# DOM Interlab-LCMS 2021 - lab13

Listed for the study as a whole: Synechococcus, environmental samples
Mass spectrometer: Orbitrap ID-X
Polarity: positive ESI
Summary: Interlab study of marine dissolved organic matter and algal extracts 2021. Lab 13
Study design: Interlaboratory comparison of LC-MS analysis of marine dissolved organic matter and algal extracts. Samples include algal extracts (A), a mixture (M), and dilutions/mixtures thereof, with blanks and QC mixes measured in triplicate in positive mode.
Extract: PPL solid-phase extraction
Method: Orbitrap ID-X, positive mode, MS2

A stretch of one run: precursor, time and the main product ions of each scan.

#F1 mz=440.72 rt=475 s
(440.72,1000)
(391.53,151)
(405.59,148)
(423.59,142)
(405.56,120)
(363.50,104)
(423.62,100)
(345.48,100)
(373.50,87)
(377.53,81)
(331.45,80)
(387.56,73)
(440.63,66)
(373.53,66)

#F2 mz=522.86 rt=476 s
(522.86,1000)
(110.21,181)
(505.71,145)
(504.83,145)
(434.76,117)
(487.68,116)
(505.84,73)
(522.75,67)
(473.65,57)
(522.72,57)
(455.62,51)
(445.63,50)
(416.73,46)
(427.60,45)

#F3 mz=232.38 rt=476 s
(165.25,1000)
(137.23,540)
(197.31,540)
(169.29,198)
(123.20,156)
(215.34,129)
(109.21,126)
(183.28,124)
(119.20,101)
(95.18,71)
(201.31,67)
(155.26,44)
(147.23,43)
(93.16,37)

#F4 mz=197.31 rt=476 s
(123.20,1000)
(137.23,691)
(165.25,610)
(197.31,206)
(119.20,138)
(95.18,79)
(109.21,71)
(93.16,67)
(67.12,58)
(105.17,57)
(147.23,56)
(179.28,47)
(91.14,42)
(109.17,42)

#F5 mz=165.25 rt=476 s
(137.23,1000)
(165.25,277)
(67.12,174)
(109.21,127)
(95.18,73)
(119.20,71)
(81.15,68)
(91.14,41)
(93.16,41)
(95.14,38)
(109.17,35)
(55.07,35)
(79.13,28)
(123.20,26)

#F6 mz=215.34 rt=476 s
(137.23,1000)
(165.25,936)
(123.20,347)
(109.21,312)
(197.31,242)
(119.20,215)
(95.18,202)
(155.26,138)
(169.29,135)
(67.12,101)
(183.28,100)
(147.23,81)
(93.16,74)
(91.14,48)

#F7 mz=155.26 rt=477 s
(114.20,1000)
(67.12,916)
(95.18,805)
(55.07,552)
(95.14,549)
(55.11,533)
(155.26,531)
(109.21,516)
(113.21,404)
(137.23,344)
(71.12,310)
(97.16,292)
(81.15,236)
(83.13,210)

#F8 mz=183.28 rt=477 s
(155.26,1000)
(137.23,452)
(95.18,285)
(109.21,225)
(183.28,223)
(123.20,222)
(67.12,214)
(165.25,151)
(119.20,126)
(95.14,117)
(55.07,113)
(114.08,99)
(93.16,88)
(55.11,81)

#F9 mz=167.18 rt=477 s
(85.04,1000)
(167.27,307)
(55.07,261)
(93.16,188)
(107.19,182)
(103.07,178)
(126.11,172)
(149.24,148)
(79.13,141)
(139.21,140)
(121.22,139)
(167.24,136)
(139.25,118)
(109.17,116)

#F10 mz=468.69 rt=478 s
(433.61,1000)
(451.64,824)
(419.59,628)
(433.58,490)
(451.61,483)
(401.56,477)
(419.55,452)
(373.53,448)
(415.59,418)
(355.51,375)
(373.50,342)
(468.69,339)
(387.56,335)
(391.53,332)

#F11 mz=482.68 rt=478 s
(447.64,1000)
(447.61,882)
(465.67,738)
(465.64,720)
(433.58,656)
(415.55,551)
(387.53,524)
(429.62,510)
(419.59,458)
(415.59,445)
(482.68,404)
(433.61,383)
(405.56,374)
(482.72,358)

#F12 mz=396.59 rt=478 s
(379.55,1000)
(361.52,889)
(379.51,697)
(301.44,599)
(347.49,554)
(396.56,517)
(396.59,486)
(319.43,471)
(347.46,453)
(319.47,445)
(361.49,402)
(396.68,394)
(329.46,362)
(301.41,359)

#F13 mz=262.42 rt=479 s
(155.22,1000)
(213.32,488)
(167.27,231)
(109.17,205)
(195.30,163)
(163.24,134)
(153.24,107)
(111.19,105)
(127.20,103)
(171.27,91)
(93.16,77)
(227.35,69)
(107.19,47)
(135.21,46)

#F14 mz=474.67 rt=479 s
(409.55,1000)
(459.66,578)
(395.53,542)
(391.53,522)
(459.62,521)
(441.62,519)
(381.53,502)
(363.50,482)
(349.47,479)
(427.58,471)
(173.54,434)
(335.44,387)
(377.50,387)
(367.50,380)

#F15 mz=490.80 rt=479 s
(490.80,1000)
(110.21,442)
(472.77,264)
(473.78,101)
(416.73,82)
(111.21,32)
(417.73,31)
(490.69,22)
(462.78,22)
(490.66,21)
(454.75,19)
(395.53,19)
(423.55,17)
(455.61,17)

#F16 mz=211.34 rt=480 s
(95.14,1000)
(179.28,421)
(137.23,399)
(151.26,255)
(119.20,202)
(133.23,189)
(91.14,143)
(97.16,133)
(93.16,124)
(105.17,118)
(95.18,107)
(121.18,101)
(71.12,98)
(67.12,97)

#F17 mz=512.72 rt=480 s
(477.65,1000)
(477.69,976)
(463.62,825)
(495.68,665)
(495.71,586)
(417.57,573)
(459.66,528)
(445.63,506)
(445.59,479)
(417.60,448)
(478.65,415)
(463.66,407)
(403.54,398)
(459.62,397)

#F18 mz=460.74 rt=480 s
(460.74,1000)
(406.70,568)
(424.73,264)
(254.46,162)
(407.70,159)
(393.54,134)
(98.19,116)
(425.60,105)
(173.54,88)
(425.73,85)
(411.57,75)
(365.52,74)
(365.48,64)
(425.57,59)

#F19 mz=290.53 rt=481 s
(290.54,1000)
(138.26,715)
(155.22,316)
(213.32,207)
(125.22,147)
(109.17,94)
(163.24,79)
(273.40,62)
(107.19,62)
(231.33,61)
(135.21,57)
(290.50,56)
(241.35,52)
(185.28,50)

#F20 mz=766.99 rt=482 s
(163.20,1000)
(173.54,201)
(419.58,160)
(767.09,151)
(375.93,147)
(159.24,127)
(233.35,127)
(695.09,125)
(111.15,122)
(146.85,117)
(286.96,116)
(444.06,115)
(146.84,108)
(165.25,96)

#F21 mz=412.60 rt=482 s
(377.53,1000)
(395.56,976)
(363.50,646)
(317.45,594)
(345.48,530)
(349.51,440)
(335.48,423)
(412.61,396)
(331.48,381)
(395.53,335)
(271.40,333)
(359.50,328)
(299.42,315)
(303.42,313)

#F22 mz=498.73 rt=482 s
(463.66,1000)
(463.62,667)
(481.68,646)
(449.63,632)
(431.60,611)
(403.57,534)
(449.59,512)
(464.66,443)
(385.55,433)
(431.56,429)
(403.54,427)
(481.65,426)
(417.57,415)
(389.55,408)

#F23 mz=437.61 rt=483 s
(437.61,1000)
(403.57,824)
(421.60,774)
(437.58,630)
(421.57,503)
(299.42,413)
(420.59,407)
(375.55,388)
(389.54,380)
(359.50,375)
(343.49,373)
(419.59,351)
(387.53,329)
(327.45,302)

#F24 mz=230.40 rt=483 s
(137.23,1000)
(165.25,703)
(169.29,659)
(109.21,633)
(215.34,304)
(201.31,270)
(197.31,259)
(201.15,256)
(113.17,243)
(183.28,205)
(155.26,178)
(119.20,152)
(95.18,147)
(106.07,95)

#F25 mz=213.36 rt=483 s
(137.23,1000)
(109.21,801)
(165.25,340)
(169.29,269)
(113.17,203)
(119.20,189)
(95.18,183)
(67.12,157)
(155.26,122)
(183.28,72)
(197.31,68)
(123.20,68)
(81.15,63)
(201.31,56)

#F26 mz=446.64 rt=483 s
(397.54,1000)
(379.51,998)
(411.57,984)
(351.49,648)
(429.57,593)
(361.56,580)
(319.43,538)
(181.30,520)
(273.38,476)
(337.46,467)
(446.59,463)
(365.48,420)
(333.46,419)
(446.70,398)

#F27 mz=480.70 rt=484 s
(463.65,1000)
(445.63,993)
(303.51,723)
(463.62,521)
(413.57,480)
(385.55,448)
(480.66,421)
(427.60,415)
(431.60,407)
(480.70,407)
(417.60,402)
(445.66,400)
(173.54,396)
(367.52,364)

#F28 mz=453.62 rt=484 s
(419.59,1000)
(437.61,888)
(453.62,709)
(359.50,614)
(405.56,565)
(387.53,515)
(419.62,422)
(341.48,414)
(437.58,410)
(401.56,409)
(391.56,384)
(405.52,357)
(373.53,333)
(377.53,318)

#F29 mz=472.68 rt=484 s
(437.61,1000)
(405.56,700)
(377.53,674)
(423.58,664)
(455.64,570)
(419.59,480)
(359.50,437)
(345.48,402)
(363.50,395)
(423.55,388)
(395.56,358)
(387.53,355)
(391.56,353)
(437.65,336)

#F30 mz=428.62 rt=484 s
(393.54,1000)
(379.52,940)
(411.57,895)
(361.49,749)
(333.46,672)
(351.49,570)
(365.52,556)
(393.58,527)
(315.44,417)
(375.52,399)
(319.43,375)
(273.38,361)
(301.41,334)
(361.52,327)
